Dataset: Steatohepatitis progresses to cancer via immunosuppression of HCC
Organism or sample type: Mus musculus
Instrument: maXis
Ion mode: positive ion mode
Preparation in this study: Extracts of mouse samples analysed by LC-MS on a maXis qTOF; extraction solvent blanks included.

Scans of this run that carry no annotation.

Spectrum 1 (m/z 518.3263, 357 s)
++++ (> 60 %):
518.3283
++ (5–25 %):
449.2582 413.2403 467.2695 516.3846 495.2595 203.0504 431.2474
+ (≤ 5 %):
432.2452 493.1809

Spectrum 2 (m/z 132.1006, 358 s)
++++ (> 60 %):
132.1008 86.0933
++ (5–25 %):
87.0997 121.9654 127.0975 90.9017 130.0681 90.0527

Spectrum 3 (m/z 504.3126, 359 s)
++++ (> 60 %):
504.3141
++ (5–25 %):
502.3716 137.0424 306.6672 373.2739 131.0847 502.2629 177.1668 183.1048 502.2980

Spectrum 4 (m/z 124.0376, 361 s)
++++ (> 60 %):
124.0388
++ (5–25 %):
107.0248
+ (≤ 5 %):
108.9604 84.9544

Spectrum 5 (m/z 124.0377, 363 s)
++++ (> 60 %):
124.0379
++ (5–25 %):
121.0260 108.9582 79.0512

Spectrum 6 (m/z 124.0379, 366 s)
++++ (> 60 %):
124.0384
++ (5–25 %):
80.0473 97.0453
+ (≤ 5 %):
78.0312 122.0224

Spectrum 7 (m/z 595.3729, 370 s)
++++ (> 60 %):
541.3449 188.0694 595.3789 559.3545 205.0969 337.2544 577.3629
+++ (25–60 %):
319.2433 560.3502 542.3433

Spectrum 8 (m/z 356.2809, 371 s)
++++ (> 60 %):
356.2806
++ (5–25 %):
85.0266 215.1829 203.1403 149.1328 196.1322 162.1366 336.2550 121.1004 107.0846

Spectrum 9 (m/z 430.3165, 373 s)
++++ (> 60 %):
430.3163
++ (5–25 %):
259.1897 109.0986 85.0255 111.0439 161.1363 256.1536 127.1073 411.2224 389.1457

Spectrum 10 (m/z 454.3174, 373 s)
++++ (> 60 %):
454.3170
++ (5–25 %):
452.2408 353.2405 85.0261 307.1880 321.2419 319.2333 409.1829 417.3065 167.1134

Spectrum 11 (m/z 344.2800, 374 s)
++++ (> 60 %):
344.2804
++ (5–25 %):
85.0252 342.2987 285.2057
+ (≤ 5 %):
128.1408 183.1741 86.0303 144.0992 342.3365 129.1469

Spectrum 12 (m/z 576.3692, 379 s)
++++ (> 60 %):
576.3708
+ (≤ 5 %):
183.1161 560.3597 540.3685 321.2368 558.3641 385.2599 259.1282 218.1107 139.0744

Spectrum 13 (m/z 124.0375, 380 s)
++++ (> 60 %):
124.0378
+ (≤ 5 %):
122.0426 76.0971

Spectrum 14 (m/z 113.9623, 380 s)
++++ (> 60 %):
113.9592 90.9467
+++ (25–60 %):
91.9993 100.9357

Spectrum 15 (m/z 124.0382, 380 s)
++++ (> 60 %):
124.0376
++ (5–25 %):
113.9658

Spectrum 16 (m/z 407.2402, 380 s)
++++ (> 60 %):
407.2415
++ (5–25 %):
373.2738 277.2157 309.2597 391.2879 355.2630 119.0862 96.0859 405.2840 121.1016

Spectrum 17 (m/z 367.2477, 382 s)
++++ (> 60 %):
367.2473
++ (5–25 %):
365.2227 365.2773 293.2117 182.0576 161.0953 183.9198 320.2614 245.0855 274.1370

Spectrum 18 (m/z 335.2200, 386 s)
++++ (> 60 %):
335.2177
+++ (25–60 %):
333.2763 333.1945
++ (5–25 %):
333.2207 271.1695 316.2381 258.1333 291.1714 315.2079 160.1248

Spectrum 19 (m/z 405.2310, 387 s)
++++ (> 60 %):
359.1885
++ (5–25 %):
277.2167 403.2492 377.2046 83.0816 360.1905 147.1137 278.2184 109.0990 361.1861

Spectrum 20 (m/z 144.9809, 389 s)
++++ (> 60 %):
121.9645
+++ (25–60 %):
144.9817 122.0156
++ (5–25 %):
131.9592 125.9830 123.9600 85.0375 84.9572
+ (≤ 5 %):
98.0961

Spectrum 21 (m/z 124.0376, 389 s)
++++ (> 60 %):
124.0376
++ (5–25 %):
113.9614 121.0388

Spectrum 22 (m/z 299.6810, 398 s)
++++ (> 60 %):
256.1500 265.1557
+++ (25–60 %):
247.1488 229.1328
++ (5–25 %):
215.1209 224.1226 238.1413 268.1618 277.1673 266.1623

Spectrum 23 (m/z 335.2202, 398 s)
++++ (> 60 %):
335.2184
++ (5–25 %):
333.2811 147.1172 333.2105 209.1519 319.2116 133.1014 83.1031 171.0542 179.1044

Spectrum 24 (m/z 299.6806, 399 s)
++++ (> 60 %):
256.1502 265.1588 247.1474
+++ (25–60 %):
238.1435 274.1604 277.1681 286.1708
++ (5–25 %):
224.1235 215.1153 206.1130

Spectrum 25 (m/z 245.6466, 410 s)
++++ (> 60 %):
234.1396
+++ (25–60 %):
225.1319 121.0999 243.1453 190.9644
++ (5–25 %):
177.0910 191.0962 185.1376 200.0826 143.0605

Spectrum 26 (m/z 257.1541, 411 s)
++++ (> 60 %):
225.1336 234.1379
+++ (25–60 %):
246.1469 237.1439
++ (5–25 %):
243.1456 170.0758 257.1556 235.1368 186.0928 116.0287

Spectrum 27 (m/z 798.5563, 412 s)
++++ (> 60 %):
307.2628
+++ (25–60 %):
329.2442
++ (5–25 %):
308.2664 347.2548 406.2611 411.2205 357.2812 261.2222 243.2098 407.2621

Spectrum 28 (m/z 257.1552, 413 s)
++++ (> 60 %):
234.1372 246.1463
+++ (25–60 %):
233.1332 225.1332
++ (5–25 %):
93.0654 243.1478 255.1551 144.0585 177.0889 206.1061

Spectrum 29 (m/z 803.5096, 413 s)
++++ (> 60 %):
329.2462
+++ (25–60 %):
347.2564 411.2171
++ (5–25 %):
308.2690 330.2502 415.2849 307.2658 357.2820 412.2232 348.2575

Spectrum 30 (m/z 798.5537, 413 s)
++++ (> 60 %):
307.2631 329.2452
+++ (25–60 %):
347.2570 308.2683
++ (5–25 %):
406.2647 411.2184 330.2514 357.2845 407.2560 408.3092

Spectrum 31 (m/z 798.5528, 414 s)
++++ (> 60 %):
307.2632 329.2456
+++ (25–60 %):
347.2555
++ (5–25 %):
411.2188 308.2635 406.2643 330.2509 348.2598 261.2240 412.2222

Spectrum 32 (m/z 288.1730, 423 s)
++++ (> 60 %):
286.2758
+++ (25–60 %):
268.2664
++ (5–25 %):
256.2622 264.1461 131.0415 240.2673 97.0639 95.0820 277.1745 159.9995

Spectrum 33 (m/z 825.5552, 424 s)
++++ (> 60 %):
307.2621
++ (5–25 %):
308.2667 433.2008 440.2738 434.2072 137.1329 261.2260 299.2658 441.2783 453.2723

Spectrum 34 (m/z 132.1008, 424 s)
++++ (> 60 %):
132.1006
+++ (25–60 %):
86.0941
++ (5–25 %):
121.9669 123.9622 113.9597 113.9885

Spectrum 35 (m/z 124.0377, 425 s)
++++ (> 60 %):
124.0372
++ (5–25 %):
112.0150
+ (≤ 5 %):
84.9577

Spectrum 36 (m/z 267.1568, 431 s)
++++ (> 60 %):
267.1581
++ (5–25 %):
182.0680 172.0067 168.7955 187.0777 263.1429 118.9181 113.9585 115.9495 232.1418

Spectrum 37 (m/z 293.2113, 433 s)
++++ (> 60 %):
293.2109
++ (5–25 %):
240.1038 184.0720 124.9961 104.1045 181.0274 151.1098 95.0849 245.0778 86.0919

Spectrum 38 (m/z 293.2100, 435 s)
++++ (> 60 %):
293.2092
++ (5–25 %):
261.1371 276.1898 277.2199 108.0848 121.0253 284.7149 105.1067 272.1530 115.0541

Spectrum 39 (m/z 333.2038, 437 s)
++++ (> 60 %):
333.2056
++ (5–25 %):
312.1925 165.9972 312.2318 311.2189 331.2083 290.2114 129.0709 297.2401 275.1512

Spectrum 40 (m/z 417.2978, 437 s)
++++ (> 60 %):
312.2509 399.2787 417.2994
+++ (25–60 %):
266.2475 237.2194 400.2790 145.0599 106.0480 383.2928
++ (5–25 %):
415.2395

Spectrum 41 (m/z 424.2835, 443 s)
++++ (> 60 %):
424.2847
+++ (25–60 %):
252.2701 422.3252
++ (5–25 %):
270.2787 198.0544 253.2688 381.2416 195.1098 209.1330 257.1451

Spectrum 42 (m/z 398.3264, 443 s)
++++ (> 60 %):
398.3276
++ (5–25 %):
85.0261
+ (≤ 5 %):
339.2545 396.2760 144.0990 396.3310 121.1032 111.0800 340.2589 181.1608

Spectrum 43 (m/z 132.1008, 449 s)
++++ (> 60 %):
86.0945 132.1013
++ (5–25 %):
112.0270 121.9565 113.9622 107.0117 88.0088

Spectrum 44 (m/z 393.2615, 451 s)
++++ (> 60 %):
391.2457 393.2610
+ (≤ 5 %):
391.3006 391.1894 373.2874 91.0552 185.1339 206.2048 362.2640 121.0471

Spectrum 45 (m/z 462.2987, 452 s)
++++ (> 60 %):
462.2992
++ (5–25 %):
308.2931 290.2807 137.0421 388.2585 291.2860 460.2664 460.3807 444.2831 213.1676

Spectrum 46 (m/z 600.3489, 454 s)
++++ (> 60 %):
600.3523 516.3096
+++ (25–60 %):
188.0910 564.3300 582.3461
++ (5–25 %):
517.3161 122.0576 220.0368 276.0619 152.0694

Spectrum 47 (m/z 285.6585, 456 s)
++++ (> 60 %):
184.0724
+++ (25–60 %):
118.9191 267.8518 277.1564 160.1143 198.9683 228.9883 274.1459 133.9628 135.1223

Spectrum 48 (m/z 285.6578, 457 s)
++++ (> 60 %):
184.0731
+++ (25–60 %):
104.1041 136.9306 167.0428
++ (5–25 %):
180.9565 277.1524 177.9512 246.9874 240.0974 131.0005

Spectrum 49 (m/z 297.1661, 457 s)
++++ (> 60 %):
256.0043 239.2370 196.9275 184.0718 104.1041
+++ (25–60 %):
274.0143 276.1378 188.9297 277.1637 85.1000

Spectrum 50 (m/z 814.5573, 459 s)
++++ (> 60 %):
518.3205
+++ (25–60 %):
459.2495
++ (5–25 %):
519.3268 184.0722 460.2513 104.1068 520.3271
+ (≤ 5 %):
313.2729 146.9827 496.3374

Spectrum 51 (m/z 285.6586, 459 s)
++++ (> 60 %):
268.2993
+++ (25–60 %):
268.2695 269.3088 277.1567 284.1516 184.0717 180.9555
++ (5–25 %):
276.8111 258.1166 197.0063

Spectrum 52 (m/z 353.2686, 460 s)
++++ (> 60 %):
353.2719
++ (5–25 %):
251.2414 261.2182 279.2249 109.1011 335.2749 155.1413 183.1354 351.1703 169.1568

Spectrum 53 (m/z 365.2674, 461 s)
++++ (> 60 %):
365.2674
++ (5–25 %):
363.2490 320.2128 363.2160
+ (≤ 5 %):
89.0433 345.2429 347.1940 319.1472 189.1728 212.1502

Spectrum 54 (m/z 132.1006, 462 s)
++++ (> 60 %):
86.0936 132.0997
++ (5–25 %):
87.0956
+ (≤ 5 %):
121.9588

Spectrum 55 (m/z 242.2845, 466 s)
++++ (> 60 %):
242.2858
++ (5–25 %):
140.9960 200.1352 191.1364
+ (≤ 5 %):
119.0406 199.8736 176.1243 174.1057 226.1071 123.1129

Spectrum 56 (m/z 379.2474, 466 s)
++++ (> 60 %):
379.2472
++ (5–25 %):
377.2325
+ (≤ 5 %):
247.2079 126.0137 332.2197 231.1788 355.2093 371.9786 191.0592 207.1138

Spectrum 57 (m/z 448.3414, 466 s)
++++ (> 60 %):
448.3438
++ (5–25 %):
149.0969 85.0280 382.2964 145.0979 229.1646 337.1978 238.1904 446.3404 315.3001

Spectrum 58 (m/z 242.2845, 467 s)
++++ (> 60 %):
242.2859
++ (5–25 %):
200.1360 209.1354 209.1950 163.0204 195.1108 221.7521 197.0840 221.1186 129.0520

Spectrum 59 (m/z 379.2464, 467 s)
++++ (> 60 %):
379.2454
++ (5–25 %):
377.2735
+ (≤ 5 %):
315.0670 202.1466 143.1068 95.0855 277.2229 133.0660 238.2569 119.0796

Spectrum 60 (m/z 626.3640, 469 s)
++++ (> 60 %):
626.3676 542.3261 286.0703
+++ (25–60 %):
188.0919 292.3038 276.0617
++ (5–25 %):
534.3176 608.3579 206.1044 624.4226

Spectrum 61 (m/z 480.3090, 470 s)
++++ (> 60 %):
480.3118 339.2906
+++ (25–60 %):
184.0733 104.1052 462.2980
++ (5–25 %):
340.2942 124.9974 308.2959 86.0935 419.2609

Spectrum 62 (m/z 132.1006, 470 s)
++++ (> 60 %):
132.1001 86.0935
++ (5–25 %):
113.9623 98.0035 122.0150 107.9374 121.9636 123.9608

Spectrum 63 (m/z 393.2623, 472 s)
++++ (> 60 %):
393.2613
++ (5–25 %):
391.2368 360.2567
+ (≤ 5 %):
223.1578 373.3190 391.2950 353.1717 135.0815 153.0415 275.1079

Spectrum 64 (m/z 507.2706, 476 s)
++++ (> 60 %):
507.2699
++ (5–25 %):
184.0733 195.0020 176.9931 365.2982 505.3536 504.3373 489.3599
+ (≤ 5 %):
314.2719 104.1054

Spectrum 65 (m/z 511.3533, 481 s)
++++ (> 60 %):
184.0730 339.2900
+++ (25–60 %):
104.1053 508.3764 307.2621 511.3540
++ (5–25 %):
509.3784 308.2656 124.9984 340.2954

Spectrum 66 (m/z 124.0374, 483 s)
++++ (> 60 %):
124.0377
++ (5–25 %):
114.9328 113.9603

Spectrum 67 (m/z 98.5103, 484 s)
++++ (> 60 %):
87.0033
+++ (25–60 %):
96.0103
++ (5–25 %):
87.0820 77.9940

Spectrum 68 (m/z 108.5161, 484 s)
++++ (> 60 %):
87.0026
+++ (25–60 %):
96.0063
++ (5–25 %):
82.9943

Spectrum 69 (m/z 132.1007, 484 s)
++++ (> 60 %):
132.0998 86.0951
++ (5–25 %):
121.9654 90.9020 121.0321 111.0202
+ (≤ 5 %):
129.9507 87.0981

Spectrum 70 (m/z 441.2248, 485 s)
++++ (> 60 %):
441.2263
+ (≤ 5 %):
439.2918 357.2826 375.2902 337.2095 424.3784 147.0792 289.1746 412.7700 439.3473

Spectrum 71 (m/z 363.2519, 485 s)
++++ (> 60 %):
363.2488 361.2359
+ (≤ 5 %):
123.1151 333.1903 340.3127 147.0807 140.1475 150.1091 318.2085 181.1358

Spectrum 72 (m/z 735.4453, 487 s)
++++ (> 60 %):
441.2243
+++ (25–60 %):
184.0728 442.2282
++ (5–25 %):
317.2078 443.2319
+ (≤ 5 %):
185.0770 395.2766 125.0003 363.2487

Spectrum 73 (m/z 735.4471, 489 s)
++++ (> 60 %):
441.2257 184.0733
+++ (25–60 %):
442.2303
++ (5–25 %):
317.2104
+ (≤ 5 %):
733.4962 124.9960 363.2481 366.2269 364.2496 395.2862

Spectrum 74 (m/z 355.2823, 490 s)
++++ (> 60 %):
355.2867
+++ (25–60 %):
145.0988 308.2151 107.0854 353.2567 321.2421 235.2053
++ (5–25 %):
185.1173 84.0860 235.2440

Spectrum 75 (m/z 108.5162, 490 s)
++++ (> 60 %):
98.5102
++ (5–25 %):
86.9993 97.5137 96.0090

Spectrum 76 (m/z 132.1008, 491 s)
++++ (> 60 %):
132.1009 86.0947
++ (5–25 %):
121.9636 98.0077 114.9661 113.9601 107.0195

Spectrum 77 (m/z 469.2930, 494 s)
++++ (> 60 %):
155.0090 469.2944
+++ (25–60 %):
229.0482 173.0188
++ (5–25 %):
395.2539 98.9832 297.2775 97.0993
+ (≤ 5 %):
83.0827 420.2227

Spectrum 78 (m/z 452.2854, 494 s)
++++ (> 60 %):
162.0216 180.0318
+++ (25–60 %):
280.2997
++ (5–25 %):
123.1156 149.1364 138.0193 450.3556 273.2606 120.9941 181.0341

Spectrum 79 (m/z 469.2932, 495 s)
++++ (> 60 %):
155.0095
+++ (25–60 %):
229.0482 469.2907
++ (5–25 %):
173.0194 98.9815 395.2599
+ (≤ 5 %):
156.0137 297.2797 467.3842 83.0843

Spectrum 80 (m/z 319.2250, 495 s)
++++ (> 60 %):
319.2237
++ (5–25 %):
317.2093 298.1514
+ (≤ 5 %):
268.0439 275.1516 300.3016 303.2285 119.0150 231.1363 251.0477

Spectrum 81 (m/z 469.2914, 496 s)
++++ (> 60 %):
155.0096 469.2946
+++ (25–60 %):
229.0476 173.0197
++ (5–25 %):
98.9828 395.2534 467.3952 230.0472 97.0977
+ (≤ 5 %):
297.2769

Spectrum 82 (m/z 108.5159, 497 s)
++++ (> 60 %):
98.5105
+++ (25–60 %):
87.0015
++ (5–25 %):
86.8802 97.5105 96.0073

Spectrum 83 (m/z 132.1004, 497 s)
++++ (> 60 %):
132.1026
+++ (25–60 %):
86.0938
++ (5–25 %):
113.9624 121.9635 123.9634 112.0243 121.0302 107.0112 75.0235
+ (≤ 5 %):
122.0213

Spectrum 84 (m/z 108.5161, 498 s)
++++ (> 60 %):
87.0007 82.9959 86.0044 105.0092
+++ (25–60 %):
95.0088 96.0084 80.9415 90.9431 90.0124

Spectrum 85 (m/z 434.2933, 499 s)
++++ (> 60 %):
196.0630 179.0361 434.2980
+++ (25–60 %):
358.2410 326.2681 122.0245 178.0532
++ (5–25 %):
355.1938 120.0080 95.0842

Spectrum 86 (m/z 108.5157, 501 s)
++++ (> 60 %):
87.0016 96.0077
+++ (25–60 %):
78.0002
++ (5–25 %):
105.0995 100.9430 99.9343

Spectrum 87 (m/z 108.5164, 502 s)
++++ (> 60 %):
98.5108
+++ (25–60 %):
96.0068 97.5125
++ (5–25 %):
87.0012
+ (≤ 5 %):
100.2813

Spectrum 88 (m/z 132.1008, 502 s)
++++ (> 60 %):
132.1020 86.0941
++ (5–25 %):
121.9610 115.9650 113.9602 109.9347

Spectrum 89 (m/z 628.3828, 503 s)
++++ (> 60 %):
325.2350
++ (5–25 %):
628.3834 326.2400 544.3345 322.2268 188.0921 323.2553 473.8499 322.7275 206.1001

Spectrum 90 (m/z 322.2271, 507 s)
++++ (> 60 %):
322.2280
+++ (25–60 %):
217.1282 112.0267
++ (5–25 %):
223.0472 285.2409 303.1834 320.2273 211.2053 277.2174 149.0106

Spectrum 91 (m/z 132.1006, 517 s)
++++ (> 60 %):
132.1009 86.0937
++ (5–25 %):
110.0283 113.9639 121.9628 110.9412 116.9852 123.9618 91.0551
+ (≤ 5 %):
80.9755

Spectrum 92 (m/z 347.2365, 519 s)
++++ (> 60 %):
347.2362
+++ (25–60 %):
301.2175 81.0657 303.1922
++ (5–25 %):
302.2209 345.2333 335.1832 178.1163 121.1060 273.2260

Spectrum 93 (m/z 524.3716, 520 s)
++++ (> 60 %):
524.3726
+++ (25–60 %):
184.0739 341.3044
++ (5–25 %):
421.2733 104.1050 372.2449 106.0476 422.2806 88.0364 506.3697

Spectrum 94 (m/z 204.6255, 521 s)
++++ (> 60 %):
149.0116 193.1201 167.0226
+++ (25–60 %):
130.9988 202.1198
++ (5–25 %):
193.0904 83.0796 184.1154 125.1301 109.1018

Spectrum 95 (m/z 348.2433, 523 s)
++++ (> 60 %):
348.2422
++ (5–25 %):
112.0265 311.1893 223.0469 237.2211 329.1997 230.1337 219.2097 311.2585 149.0118

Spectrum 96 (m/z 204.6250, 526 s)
++++ (> 60 %):
193.1171 149.0114
+++ (25–60 %):
202.1225 167.0205 131.0005
++ (5–25 %):
193.0905 184.1098 112.9873 81.0668 121.0990

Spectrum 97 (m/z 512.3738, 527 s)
++++ (> 60 %):
348.2431
+++ (25–60 %):
348.7438 510.3926
++ (5–25 %):
112.0268 230.1359 311.1913 512.3768 349.2477 223.0483 184.0736

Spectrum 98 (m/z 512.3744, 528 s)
++++ (> 60 %):
348.2430
+++ (25–60 %):
348.7445
++ (5–25 %):
510.3929 230.1353 112.0260 311.1879 349.2487 512.3705 104.1047 329.1980

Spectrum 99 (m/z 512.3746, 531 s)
++++ (> 60 %):
348.2436
+++ (25–60 %):
348.7455
++ (5–25 %):
230.1363 311.1905 349.2467 329.2002 512.3808 341.3046 510.3942
+ (≤ 5 %):
293.1795

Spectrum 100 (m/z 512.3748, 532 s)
++++ (> 60 %):
348.2442
+++ (25–60 %):
348.7442 311.1893
++ (5–25 %):
512.3740 230.1343 329.2028 349.2483 510.3920 293.1797
+ (≤ 5 %):
341.3021

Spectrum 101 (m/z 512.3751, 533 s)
++++ (> 60 %):
348.2426
+++ (25–60 %):
348.7426
++ (5–25 %):
230.1358 311.1859 349.2466 512.3716 329.2014 293.1774
+ (≤ 5 %):
223.0493 510.3853

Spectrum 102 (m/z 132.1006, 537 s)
++++ (> 60 %):
86.0941 132.1023
++ (5–25 %):
121.9644 113.9610 87.0959 85.9994
+ (≤ 5 %):
98.0046 123.9611

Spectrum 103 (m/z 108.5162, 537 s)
++++ (> 60 %):
87.0025 96.0080
++ (5–25 %):
86.9796 86.0052 99.0148 98.0127

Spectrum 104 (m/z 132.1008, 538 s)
++++ (> 60 %):
132.1012
+++ (25–60 %):
86.0938
++ (5–25 %):
121.9622 113.9642 104.1030 78.9947 115.0518 109.0166 101.0094
+ (≤ 5 %):
90.9433

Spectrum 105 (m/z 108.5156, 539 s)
++++ (> 60 %):
96.0085 98.0103 105.0131 87.0020 94.0145 80.9363 86.9895 95.0118
+++ (25–60 %):
88.9976 77.9974

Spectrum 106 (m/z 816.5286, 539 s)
++++ (> 60 %):
184.0735 215.1387
+++ (25–60 %):
813.6770
++ (5–25 %):
367.1995 554.5167 814.6887 538.3708 156.0478 318.1497 185.0658

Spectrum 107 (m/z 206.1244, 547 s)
++++ (> 60 %):
164.9851
++ (5–25 %):
97.0624 116.9645 146.0968 131.0838 149.0572 175.0661 197.1169 134.1020 174.9853

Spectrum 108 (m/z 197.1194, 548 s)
++++ (> 60 %):
149.0105 167.0230
+++ (25–60 %):
130.9987 95.0829 161.1316 197.1197
++ (5–25 %):
109.0995 81.0678 185.0258 98.9713

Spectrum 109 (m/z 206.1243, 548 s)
++++ (> 60 %):
164.9831
+++ (25–60 %):
81.0682
++ (5–25 %):
93.0003 165.9898 116.9636 119.0832 93.0674 83.0818 80.0601 149.0131

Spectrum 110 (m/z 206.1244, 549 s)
++++ (> 60 %):
164.9818
++ (5–25 %):
161.1321 123.1146 130.9560 151.1097 165.9904 174.9805 196.1070 193.1606 166.9871

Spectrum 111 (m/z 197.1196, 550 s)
++++ (> 60 %):
130.9996 149.0112
+++ (25–60 %):
95.0839 167.0201 83.0822
++ (5–25 %):
197.1180 79.0503 118.9921 112.9971 105.0669

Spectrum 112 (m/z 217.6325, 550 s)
++++ (> 60 %):
206.1246
+++ (25–60 %):
149.0115 197.1208 131.0005
++ (5–25 %):
168.0263 206.0979 107.0831 167.0263 123.1185 121.1041

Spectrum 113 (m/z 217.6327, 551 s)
++++ (> 60 %):
197.1208 206.1243
+++ (25–60 %):
149.0094 131.0005 167.0234
++ (5–25 %):
95.0827 81.0693 109.0991 93.0707 215.1248

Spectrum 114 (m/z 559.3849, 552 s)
++++ (> 60 %):
409.2034 335.1676 382.2496 263.2366 557.3821
+++ (25–60 %):
383.2477 245.2250 336.1725 410.2088 384.2465

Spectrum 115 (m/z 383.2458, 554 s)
++++ (> 60 %):
263.2381 335.1655
+++ (25–60 %):
337.2744 95.0831 264.2396 336.1717 245.2286 333.1553
++ (5–25 %):
351.1641 353.1789

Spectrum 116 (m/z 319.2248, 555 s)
++++ (> 60 %):
319.2238
++ (5–25 %):
219.1731 300.2740 257.1880 191.1111 317.2023 107.0837 145.1048 109.1023 197.0960

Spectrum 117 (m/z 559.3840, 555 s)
++++ (> 60 %):
557.3776 263.2361 409.2079 335.1650
+++ (25–60 %):
382.2471 383.2426 337.2758 336.1718 411.2090
++ (5–25 %):
382.7502

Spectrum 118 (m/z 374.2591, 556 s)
++++ (> 60 %):
374.2590
+++ (25–60 %):
263.2375
++ (5–25 %):
337.2038 245.2267 337.2733 264.2407 355.2805 149.0122 319.1951
+ (≤ 5 %):
197.1186
